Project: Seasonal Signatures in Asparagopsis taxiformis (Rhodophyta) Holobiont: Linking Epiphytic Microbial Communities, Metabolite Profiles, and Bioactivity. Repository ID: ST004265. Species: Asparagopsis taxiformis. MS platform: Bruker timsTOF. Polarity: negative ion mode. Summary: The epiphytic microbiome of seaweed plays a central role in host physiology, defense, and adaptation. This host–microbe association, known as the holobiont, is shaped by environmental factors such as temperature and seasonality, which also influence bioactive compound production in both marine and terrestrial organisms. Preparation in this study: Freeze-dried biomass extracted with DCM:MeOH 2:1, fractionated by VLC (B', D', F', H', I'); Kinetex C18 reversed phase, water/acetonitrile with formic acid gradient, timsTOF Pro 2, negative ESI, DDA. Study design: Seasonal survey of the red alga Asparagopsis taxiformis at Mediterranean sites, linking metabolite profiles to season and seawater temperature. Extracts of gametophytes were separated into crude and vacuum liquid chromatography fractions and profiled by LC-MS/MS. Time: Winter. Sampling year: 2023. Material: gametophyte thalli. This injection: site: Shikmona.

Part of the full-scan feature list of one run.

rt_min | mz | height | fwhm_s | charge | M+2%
0.31 | 143.9157 | 1.6e3 | 17 | - | -
0.44 | 284.8412 | 6.5e3 | 9 | - | -
0.47 | 342.8467 | 7.3e3 | 9 | - | -
0.47 | 346.8424 | 6.9e3 | 7 | - | -
0.47 | 238.9204 | 6.4e3 | 7 | - | -
0.47 | 246.9075 | 5.3e3 | 10 | - | -
0.47 | 244.9097 | 4.5e3 | 10 | - | -
0.47 | 375.6052 | 4.5e3 | 14 | - | -
0.47 | 138.9225 | 3.3e3 | 10 | - | -
0.50 | 326.8144 | 7.1e3 | 5 | - | -
0.50 | 414.7336 | 7.1e3 | 7 | - | -
0.50 | 458.7548 | 6.9e3 | 5 | - | -
0.50 | 288.8367 | 6.7e3 | 10 | - | -
0.50 | 240.9010 | 6.7e3 | 13 | - | -
0.50 | 274.8385 | 6.6e3 | 7 | - | -
0.50 | 140.9830 | 5.6e3 | 9 | - | -
0.50 | 224.9057 | 5.4e3 | 5 | - | -
0.50 | 162.9619 | 4.9e3 | 8 | - | -
0.50 | 314.8343 | 3.9e3 | 7 | - | -
0.52 | 206.9300 | 7.1e3 | 9 | - | -
0.52 | 318.8465 | 7.0e3 | 7 | - | -
0.52 | 208.9282 | 6.6e3 | 9 | - | -
0.52 | 298.8384 | 6.4e3 | 7 | - | -
0.52 | 404.7836 | 6.4e3 | 7 | - | -
0.52 | 490.6142 | 6.3e3 | 7 | - | -
0.52 | 304.8035 | 6.2e3 | 11 | - | -
0.52 | 118.9126 | 5.6e3 | 14 | - | -
0.52 | 338.8547 | 5.5e3 | 7 | - | -
0.52 | 103.0038 | 5.2e3 | 11 | - | -
0.52 | 124.9889 | 5.2e3 | 9 | - | -
0.52 | 445.7750 | 4.8e3 | 9 | - | -
0.52 | 384.7576 | 4.7e3 | 5 | - | -
0.52 | 398.7725 | 4.5e3 | 7 | - | -
0.52 | 234.9077 | 4.3e3 | 7 | - | -
0.52 | 462.7491 | 4.0e3 | 7 | - | -
0.52 | 449.7708 | 4.0e3 | 9 | - | -
0.52 | 218.9132 | 3.7e3 | 9 | - | -
0.55 | 326.7029 | 7.2e3 | 7 | - | -
0.55 | 288.7381 | 5.8e3 | 13 | - | -
0.55 | 269.8185 | 5.4e3 | 12 | - | -
0.55 | 354.7167 | 5.1e3 | 5 | - | -
0.55 | 230.8313 | 4.8e3 | 21 | - | -
0.55 | 120.9105 | 4.6e3 | 12 | - | -
0.58 | 226.8327 | 7.4e3 | 27 | - | -
0.58 | 188.9047 | 5.2e3 | 26 | - | -
0.58 | 312.8232 | 4.8e3 | 20 | - | -
0.58 | 300.6839 | 4.7e3 | 7 | - | -
0.58 | 186.9564 | 4.4e3 | 7 | - | -
0.58 | 346.6724 | 3.7e3 | 7 | - | -
0.61 | 344.6747 | 6.5e3 | 7 | - | -
0.61 | 342.6766 | 4.2e3 | 7 | - | -
0.61 | 160.9769 | 3.4e3 | 8 | - | -
0.61 | 131.0027 | 3.2e3 | 8 | - | -
0.61 | 490.9713 | 3.0e3 | 7 | - | -
0.61 | 158.9976 | 2.5e3 | 8 | - | -
0.61 | 156.8882 | 2.2e3 | 16 | - | -
0.61 | 234.9763 | 1.7e3 | 26 | - | -
0.65 | 290.9716 | 5.9e3 | 7 | - | -
0.65 | 360.9769 | 4.2e3 | 8 | - | -
0.65 | 318.9668 | 3.8e3 | 8 | - | -
0.65 | 316.9508 | 3.1e3 | 7 | - | -
0.65 | 274.9399 | 2.9e3 | 10 | - | -
0.65 | 574.5858 | 1.7e3 | 10 | - | -
0.65 | 179.8443 | 1.2e3 | 15 | - | -
0.70 | 446.6732 | 5.0e3 | 24 | - | -
0.70 | 444.6755 | 3.7e3 | 20 | - | -
0.70 | 169.9016 | 2.7e3 | 17 | - | -
0.70 | 526.6002 | 2.0e3 | 24 | - | -
0.72 | 171.8993 | 3.7e3 | 15 | - | -
0.72 | 219.8848 | 2.3e3 | 15 | - | -
0.75 | 217.8880 | 6.7e3 | 14 | - | -
0.75 | 322.8162 | 2.9e3 | 20 | - | -
0.77 | 528.5982 | 1.8e3 | 17 | - | -
0.79 | 153.9161 | 5.3e3 | 15 | - | -
0.79 | 118.0300 | 1.6e3 | 14 | - | -
0.79 | 230.8489 | 1.5e3 | 15 | - | -
0.79 | 351.7558 | 1.1e3 | 9 | - | -
0.81 | 304.6808 | 1.8e3 | 24 | - | -
0.83 | 214.8939 | 6.9e3 | 21 | - | -
0.83 | 346.7554 | 6.0e3 | 19 | - | -
0.83 | 216.8916 | 2.5e3 | 23 | - | -
0.83 | 270.9093 | 1.5e3 | 12 | - | -
0.85 | 369.8444 | 3.0e3 | 16 | - | -
0.85 | 302.6830 | 1.4e3 | 15 | - | -
0.87 | 212.8961 | 5.2e3 | 19 | - | -
0.87 | 355.8287 | 2.9e3 | 16 | - | -
0.87 | 310.9425 | 2.5e3 | 27 | - | -
0.91 | 306.6784 | 1.3e3 | 13 | - | -
1.12 | 382.8177 | 1.2e3 | 10 | - | -
1.19 | 244.8468 | 1.5e3 | 34 | - | -
1.22 | 242.8487 | 3.0e3 | 52 | - | -
1.24 | 300.8364 | 1.4e3 | 8 | - | -
1.24 | 367.7683 | 1.3e3 | 14 | - | -
1.28 | 298.9014 | 1.7e3 | 46 | - | -
1.31 | 256.8909 | 2.8e3 | 66 | - | -
1.38 | 404.7619 | 1.2e3 | 7 | - | -
1.41 | 200.9381 | 2.6e3 | 13 | - | -
1.41 | 198.9400 | 2.2e3 | 12 | - | -
1.43 | 121.0296 | 7.3e3 | 46 | - | -
1.45 | 410.7554 | 1.2e3 | 10 | - | -
